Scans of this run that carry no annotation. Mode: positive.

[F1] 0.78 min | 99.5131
(80.9739 : 100)
(84.0455 : 90)

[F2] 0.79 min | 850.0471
(157.0991 : 12)
(185.0957 : 15)
(193.1193 : 15)
(210.1409 : 13)
(251.9229 : 18)
(291.1572 : 13)
(334.2066 : 12)
(378.8984 : 12)
(543.0091 : 13)
(585.3227 : 16)
(637.3820 : 15)
(807.9978 : 100)
(809.0148 : 31)
(850.0558 : 39)

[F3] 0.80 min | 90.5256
(79.0154 : 61)
(82.5378 : 47)
(87.6669 : 58)
(88.0221 : 100)
(88.2710 : 35)

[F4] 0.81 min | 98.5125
(98.0677 : 28)
(98.9181 : 33)
(98.9849 : 100)
(99.0071 : 10)

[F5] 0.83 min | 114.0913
(113.0191 : 8)
(113.0677 : 10)
(113.9636 : 8)
(114.0910 : 100)
(114.1378 : 2)

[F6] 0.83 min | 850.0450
(148.0799 : 17)
(227.9203 : 14)
(250.1557 : 15)
(276.9812 : 15)
(513.8154 : 14)
(523.9608 : 14)
(543.9653 : 21)
(614.5914 : 17)
(635.9634 : 14)
(675.9728 : 15)
(694.0056 : 22)
(807.9938 : 100)
(808.9987 : 33)
(850.0399 : 48)

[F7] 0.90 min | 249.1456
(83.0497 : 36)
(114.0868 : 21)
(123.1179 : 35)
(136.0720 : 41)
(161.1012 : 30)
(165.0693 : 18)
(170.1110 : 27)
(172.0978 : 30)
(185.0118 : 27)
(207.1028 : 32)
(214.9259 : 30)
(219.0227 : 27)
(232.1325 : 31)
(249.1417 : 100)

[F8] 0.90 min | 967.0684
(128.0593 : 9)
(223.1255 : 9)
(225.1674 : 9)
(231.1370 : 10)
(265.1396 : 10)
(316.1964 : 9)
(470.8814 : 10)
(519.7221 : 10)
(586.7856 : 11)
(679.9445 : 9)
(789.9846 : 18)
(816.9029 : 8)
(922.0119 : 100)
(923.0074 : 10)

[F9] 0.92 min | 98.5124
(96.0076 : 100)
(98.5132 : 100)

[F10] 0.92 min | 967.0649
(149.0710 : 9)
(183.1157 : 10)
(236.9644 : 9)
(248.9218 : 10)
(250.9192 : 9)
(321.9327 : 9)
(440.9750 : 9)
(563.9634 : 9)
(808.0110 : 10)
(842.9904 : 11)
(922.0024 : 100)
(922.1187 : 11)
(923.0217 : 35)
(924.0377 : 9)

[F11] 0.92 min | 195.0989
(89.0573 : 53)
(121.9582 : 46)
(126.1005 : 62)
(126.9526 : 60)
(129.1008 : 51)
(136.0686 : 55)
(136.9348 : 100)
(144.9636 : 48)
(151.0730 : 55)
(152.9628 : 78)
(154.0367 : 45)
(154.9837 : 53)
(172.9931 : 98)
(195.0985 : 81)

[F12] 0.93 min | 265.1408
(82.0256 : 22)
(95.0859 : 19)
(99.0447 : 22)
(109.1014 : 15)
(120.0817 : 20)
(125.0579 : 16)
(141.0929 : 25)
(152.0495 : 18)
(167.9786 : 16)
(176.9301 : 18)
(179.0280 : 24)
(207.1314 : 28)
(237.0654 : 16)
(265.1410 : 100)

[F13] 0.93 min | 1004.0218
(84.9116 : 42)
(217.0822 : 33)
(223.0917 : 46)
(241.0800 : 39)
(297.2370 : 38)
(379.1964 : 37)
(538.8675 : 38)
(550.8353 : 33)
(618.9115 : 33)
(743.2670 : 37)
(751.9590 : 31)
(942.9848 : 33)
(943.9903 : 100)
(944.9960 : 54)

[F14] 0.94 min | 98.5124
(88.0228 : 50)
(98.5133 : 100)

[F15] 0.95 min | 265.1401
(95.0903 : 20)
(124.9713 : 23)
(141.0906 : 21)
(147.1187 : 21)
(171.1135 : 20)
(191.0610 : 18)
(205.0765 : 18)
(207.0657 : 19)
(207.0954 : 24)
(237.1145 : 19)
(243.0489 : 17)
(247.0869 : 18)
(247.1213 : 17)
(265.1415 : 100)

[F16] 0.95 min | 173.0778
(87.0426 : 22)
(93.0714 : 23)
(98.9775 : 25)
(109.1035 : 22)
(113.0994 : 28)
(114.0903 : 100)
(128.0188 : 32)
(130.9620 : 27)
(131.9262 : 28)
(132.0061 : 33)
(154.9486 : 26)
(155.0402 : 24)
(155.1062 : 24)
(173.0785 : 95)

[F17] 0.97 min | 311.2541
(99.0428 : 32)
(113.1333 : 29)
(121.0991 : 29)
(123.0805 : 28)
(125.0579 : 29)
(169.1194 : 29)
(182.0815 : 40)
(207.1343 : 28)
(212.1776 : 38)
(217.1614 : 35)
(226.9669 : 33)
(244.9446 : 32)
(296.1994 : 33)
(311.2553 : 100)

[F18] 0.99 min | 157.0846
(83.0841 : 19)
(87.0852 : 28)
(95.9725 : 23)
(97.0682 : 20)
(99.0783 : 15)
(100.0623 : 16)
(116.9736 : 15)
(122.9702 : 20)
(125.0001 : 18)
(125.0445 : 22)
(127.9805 : 16)
(138.1051 : 23)
(139.0764 : 16)
(157.0849 : 100)

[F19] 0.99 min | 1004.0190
(108.0759 : 34)
(157.0891 : 34)
(238.8595 : 25)
(343.7044 : 30)
(359.2344 : 31)
(469.8293 : 27)
(560.3196 : 23)
(706.0483 : 31)
(800.0743 : 39)
(846.4630 : 25)
(922.0158 : 24)
(943.9944 : 100)
(944.9813 : 24)
(945.0553 : 32)

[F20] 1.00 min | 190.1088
(87.0453 : 40)
(119.0838 : 36)
(121.9691 : 38)
(125.0957 : 32)
(125.9868 : 36)
(130.0901 : 100)
(131.9604 : 33)
(134.1066 : 42)
(166.9854 : 35)
(167.9744 : 49)
(167.9992 : 35)
(171.1212 : 37)
(172.1056 : 35)
(190.1092 : 80)

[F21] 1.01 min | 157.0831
(78.9985 : 12)
(81.0723 : 13)
(96.0504 : 14)
(101.0651 : 17)
(106.9927 : 14)
(110.1045 : 19)
(111.1228 : 15)
(112.8585 : 8)
(116.9789 : 19)
(126.0179 : 15)
(131.9649 : 13)
(137.9626 : 16)
(157.0830 : 100)

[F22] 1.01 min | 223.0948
(85.0252 : 51)
(97.9673 : 61)
(126.9503 : 72)
(141.9656 : 57)
(145.1000 : 55)
(157.1190 : 55)
(159.9738 : 100)
(160.0154 : 75)
(163.0728 : 64)
(170.0177 : 84)
(177.0914 : 54)
(191.0697 : 65)
(205.0081 : 70)
(208.0566 : 64)

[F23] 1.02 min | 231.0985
(93.0733 : 36)
(122.9724 : 28)
(132.0860 : 21)
(139.9899 : 22)
(155.0698 : 34)
(169.0883 : 20)
(171.9605 : 25)
(172.0961 : 100)
(190.9593 : 25)
(196.1312 : 29)
(198.1270 : 21)
(215.0891 : 18)
(219.0580 : 26)
(229.1585 : 25)

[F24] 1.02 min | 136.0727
(77.0127 : 73)
(91.0551 : 55)
(100.9872 : 53)
(107.0840 : 52)
(108.0511 : 44)
(110.0691 : 51)
(117.0898 : 56)
(136.0750 : 100)

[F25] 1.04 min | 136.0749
(94.0637 : 25)
(108.0779 : 21)
(136.0749 : 100)

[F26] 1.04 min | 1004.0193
(163.0703 : 14)
(237.0746 : 19)
(277.1234 : 15)
(334.1919 : 17)
(430.8967 : 14)
(612.7690 : 14)
(632.9725 : 17)
(650.8888 : 14)
(678.8303 : 18)
(785.7321 : 17)
(793.1445 : 15)
(801.0306 : 17)
(943.9912 : 100)
(944.9905 : 20)

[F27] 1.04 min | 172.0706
(111.0830 : 60)
(113.0952 : 29)
(125.9845 : 53)
(128.0413 : 34)
(130.0081 : 44)
(130.9665 : 35)
(132.0106 : 40)
(137.0907 : 35)
(149.0395 : 39)
(149.9388 : 46)
(151.0583 : 34)
(153.0910 : 29)
(155.1068 : 92)
(172.0704 : 100)

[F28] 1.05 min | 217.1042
(101.0271 : 37)
(109.0951 : 28)
(115.9802 : 40)
(125.1001 : 27)
(130.0830 : 22)
(135.0869 : 49)
(135.1169 : 29)
(176.9327 : 24)
(176.9724 : 25)
(182.1431 : 35)
(195.0580 : 31)
(199.9445 : 22)
(207.0570 : 35)
(217.1044 : 100)

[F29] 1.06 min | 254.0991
(83.0236 : 45)
(95.0826 : 33)
(137.0232 : 38)
(163.1084 : 38)
(172.0983 : 83)
(195.1053 : 42)
(195.2163 : 42)
(207.1286 : 41)
(213.1198 : 40)
(219.0522 : 47)
(219.2111 : 34)
(226.0573 : 35)
(238.2209 : 34)
(254.0988 : 100)

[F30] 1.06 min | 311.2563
(85.0986 : 79)
(136.0800 : 71)
(139.1514 : 70)
(143.9982 : 65)
(178.9935 : 60)
(193.1690 : 100)
(214.0699 : 53)
(217.0119 : 56)
(225.0719 : 70)
(227.0837 : 57)
(235.1684 : 57)
(251.0495 : 75)
(251.1220 : 55)
(273.0447 : 54)

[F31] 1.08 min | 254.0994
(87.0481 : 36)
(125.0601 : 38)
(133.1047 : 30)
(172.0970 : 100)
(172.1422 : 27)
(174.0594 : 36)
(186.1086 : 32)
(194.0764 : 27)
(231.0343 : 39)
(237.0073 : 39)
(237.1450 : 37)
(237.2216 : 32)
(250.0048 : 43)
(254.0994 : 97)

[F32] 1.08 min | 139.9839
(97.0682 : 22)
(98.9552 : 46)
(110.0191 : 32)
(111.0411 : 11)
(111.0809 : 35)
(113.9658 : 21)
(119.0469 : 35)
(121.0378 : 25)
(121.9713 : 72)
(122.0460 : 36)
(125.9622 : 24)
(126.9593 : 32)
(139.9832 : 100)

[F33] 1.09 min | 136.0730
(95.0864 : 44)
(136.0722 : 100)

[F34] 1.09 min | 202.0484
(97.0623 : 22)
(137.9673 : 28)
(139.0741 : 23)
(153.0907 : 25)
(154.0294 : 41)
(157.0468 : 27)
(158.8257 : 21)
(172.0978 : 22)
(177.0280 : 25)
(180.9457 : 24)
(181.0688 : 27)
(183.0081 : 25)
(184.9686 : 21)
(202.0484 : 100)

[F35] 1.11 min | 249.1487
(81.0705 : 56)
(109.0619 : 53)
(113.0952 : 51)
(117.0532 : 54)
(144.9923 : 79)
(155.1021 : 69)
(175.1128 : 63)
(178.9217 : 71)
(185.0443 : 67)
(219.1169 : 100)
(231.1340 : 81)
(231.9418 : 58)
(233.1210 : 60)
(239.2468 : 86)

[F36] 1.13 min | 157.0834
(101.0171 : 12)
(106.9915 : 17)
(111.0453 : 11)
(112.0742 : 6)
(116.9779 : 15)
(139.0951 : 16)
(139.9617 : 14)
(140.0793 : 14)
(141.0929 : 19)
(149.8780 : 25)
(154.0367 : 15)
(157.0827 : 100)

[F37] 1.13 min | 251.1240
(97.0662 : 15)
(99.9490 : 19)
(147.1162 : 23)
(163.0729 : 28)
(165.1255 : 17)
(168.9927 : 13)
(176.1192 : 8)
(180.0163 : 26)
(205.1960 : 25)
(209.0787 : 18)
(217.0383 : 15)
(222.9355 : 13)
(231.0917 : 15)
(251.1232 : 100)

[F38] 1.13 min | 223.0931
(141.9569 : 97)
(145.0497 : 93)
(155.0698 : 93)
(160.0909 : 77)
(163.0373 : 69)
(164.0619 : 76)
(178.0611 : 68)
(182.9868 : 87)
(191.0719 : 75)
(193.0695 : 97)
(201.0085 : 86)
(205.1163 : 100)
(207.1021 : 85)
(207.1343 : 75)

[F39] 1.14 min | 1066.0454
(142.9504 : 45)
(145.0482 : 100)
(148.0605 : 38)
(231.1068 : 44)
(299.1354 : 43)
(315.1897 : 34)
(319.1587 : 48)
(593.9346 : 35)
(673.9030 : 38)
(702.9613 : 38)
(855.3358 : 38)
(944.9942 : 37)
(985.9290 : 34)
(1008.0123 : 42)

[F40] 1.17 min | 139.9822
(82.0279 : 29)
(85.0711 : 26)
(95.9783 : 22)
(97.0643 : 17)
(97.9682 : 20)
(98.9537 : 18)
(98.9814 : 13)
(109.0266 : 15)
(116.9650 : 12)
(121.0990 : 18)
(121.9678 : 22)
(126.9624 : 24)
(139.9822 : 100)

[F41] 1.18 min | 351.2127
(109.0993 : 29)
(125.9845 : 36)
(171.1368 : 28)
(173.0825 : 30)
(207.0627 : 29)
(224.2078 : 35)
(227.8573 : 29)
(256.9172 : 37)
(270.9822 : 31)
(313.1846 : 32)
(319.3790 : 32)
(333.3105 : 44)
(349.1685 : 42)
(351.2138 : 100)

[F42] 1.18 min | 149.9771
(109.0640 : 38)
(110.0107 : 27)
(121.0264 : 36)
(121.0793 : 8)
(132.0038 : 28)
(149.9764 : 100)

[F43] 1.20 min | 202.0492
(105.0713 : 23)
(123.0782 : 22)
(141.9609 : 26)
(142.9742 : 22)
(143.1002 : 21)
(155.0699 : 22)
(159.9727 : 20)
(160.1287 : 23)
(161.9780 : 19)
(178.9855 : 30)
(185.1281 : 31)
(185.1525 : 24)
(185.9215 : 21)
(202.0488 : 100)

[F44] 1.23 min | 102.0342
(79.0182 : 100)
(88.0247 : 85)
(90.5265 : 65)
(93.2403 : 17)
(96.8392 : 12)
(99.5320 : 80)
(99.8457 : 18)
(100.5322 : 36)

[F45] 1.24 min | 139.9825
(80.9435 : 27)
(82.0238 : 29)
(95.0826 : 32)
(95.9728 : 28)
(97.0643 : 29)
(98.9545 : 72)
(116.9673 : 34)
(117.9649 : 34)
(121.9688 : 29)
(122.9724 : 26)
(126.9627 : 33)
(128.0391 : 38)
(139.9805 : 100)

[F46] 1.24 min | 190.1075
(93.0714 : 45)
(105.9822 : 60)
(130.0849 : 100)
(131.0882 : 65)
(133.0726 : 46)
(135.0800 : 49)
(137.0604 : 72)
(137.9860 : 58)
(139.9829 : 46)
(149.9627 : 97)
(165.9846 : 60)
(167.9760 : 58)
(173.1177 : 50)
(190.1106 : 98)

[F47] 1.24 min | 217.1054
(87.0444 : 27)
(126.0983 : 31)
(144.9971 : 27)
(155.0699 : 24)
(157.0792 : 42)
(158.0829 : 24)
(167.9812 : 22)
(173.0041 : 27)
(174.9945 : 23)
(177.1259 : 30)
(186.9259 : 21)
(196.0923 : 23)
(201.1721 : 23)
(217.1053 : 100)

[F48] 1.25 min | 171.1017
(84.9684 : 68)
(87.0463 : 79)
(102.0287 : 71)
(124.9712 : 68)
(125.0981 : 78)
(133.0291 : 100)
(135.0800 : 91)
(136.0870 : 68)
(153.0498 : 89)
(153.0677 : 88)
(153.0932 : 70)
(155.1045 : 91)
(161.0381 : 78)
(171.1035 : 84)

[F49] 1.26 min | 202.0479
(95.0826 : 20)
(99.0427 : 23)
(116.9715 : 18)
(151.0119 : 5)
(155.1070 : 23)
(156.9770 : 22)
(160.9675 : 15)
(177.9767 : 22)
(181.0848 : 24)
(182.0465 : 29)
(183.0942 : 16)
(185.0767 : 12)
(202.0487 : 100)

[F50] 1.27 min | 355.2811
(101.9464 : 34)
(128.0683 : 25)
(156.9944 : 27)
(157.0866 : 27)
(253.0791 : 28)
(255.1517 : 26)
(277.0143 : 48)
(293.1008 : 33)
(296.9423 : 26)
(298.2422 : 28)
(312.0809 : 41)
(331.2148 : 31)
(353.1001 : 30)
(355.2829 : 100)

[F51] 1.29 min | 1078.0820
(107.0490 : 16)
(157.0832 : 100)
(164.9314 : 18)
(238.1134 : 15)
(262.9074 : 13)
(397.8954 : 21)
(443.2405 : 20)
(455.6569 : 15)
(493.2769 : 22)
(561.9678 : 17)
(611.5393 : 17)
(630.0747 : 15)
(641.7255 : 14)
(943.9882 : 22)

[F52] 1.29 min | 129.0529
(117.5420 : 100)

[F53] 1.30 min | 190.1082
(87.0425 : 86)
(110.0712 : 69)
(121.9732 : 52)
(125.0401 : 51)
(126.9951 : 91)
(130.0860 : 75)
(136.9464 : 53)
(148.0557 : 69)
(149.9707 : 81)
(165.9891 : 52)
(167.9789 : 100)
(171.0951 : 61)
(180.0562 : 66)
(190.1101 : 86)

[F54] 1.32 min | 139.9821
(82.0267 : 37)
(83.0261 : 40)
(95.9744 : 25)
(97.0631 : 40)
(98.9563 : 66)
(98.9854 : 27)
(99.9589 : 29)
(102.9697 : 28)
(116.9629 : 56)
(120.9765 : 29)
(121.9700 : 31)
(123.1135 : 25)
(126.9662 : 41)
(139.9834 : 100)

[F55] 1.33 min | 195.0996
(126.9481 : 31)
(136.0737 : 47)
(138.0701 : 30)
(146.0187 : 36)
(152.9677 : 32)
(159.1189 : 26)
(161.0608 : 29)
(168.1383 : 28)
(170.9619 : 27)
(172.9909 : 33)
(179.1105 : 27)
(183.0457 : 34)
(192.0763 : 29)
(195.1024 : 100)

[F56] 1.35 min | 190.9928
(87.0503 : 57)
(93.0541 : 44)
(108.9415 : 49)
(121.9756 : 43)
(125.9838 : 71)
(126.9570 : 54)
(133.1069 : 60)
(139.9851 : 50)
(146.0594 : 54)
(148.9715 : 44)
(149.9687 : 81)
(158.0623 : 44)
(167.9774 : 100)
(171.9934 : 65)

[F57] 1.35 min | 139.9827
(79.9467 : 28)
(82.0274 : 44)
(97.0642 : 39)
(98.9537 : 45)
(116.9679 : 31)
(121.0290 : 34)
(121.9702 : 77)
(122.0262 : 30)
(123.0649 : 37)
(135.0360 : 51)
(138.0396 : 40)
(139.9809 : 100)

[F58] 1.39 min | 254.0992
(85.1059 : 55)
(87.0443 : 29)
(149.1316 : 24)
(172.0963 : 100)
(173.1018 : 35)
(174.1008 : 35)
(194.0817 : 30)
(195.0995 : 30)
(197.1180 : 29)
(206.0911 : 39)
(212.0152 : 30)
(214.9957 : 30)
(233.0328 : 41)
(254.0966 : 96)

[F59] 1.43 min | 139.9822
(79.0197 : 30)
(81.0705 : 16)
(83.0551 : 18)
(93.0464 : 19)
(95.0894 : 28)
(96.9625 : 19)
(98.9567 : 30)
(116.9666 : 29)
(121.9769 : 29)
(122.0679 : 31)
(123.0804 : 21)
(126.9618 : 32)
(134.9390 : 22)
(139.9826 : 100)

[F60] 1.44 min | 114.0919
(90.9490 : 13)
(114.0919 : 100)

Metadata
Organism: Homo sapiens
Mass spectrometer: maXis
Preparation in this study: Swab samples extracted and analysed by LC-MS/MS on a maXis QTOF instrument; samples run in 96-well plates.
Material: skin of right hand
Dataset: Amazon skin and environmental samples
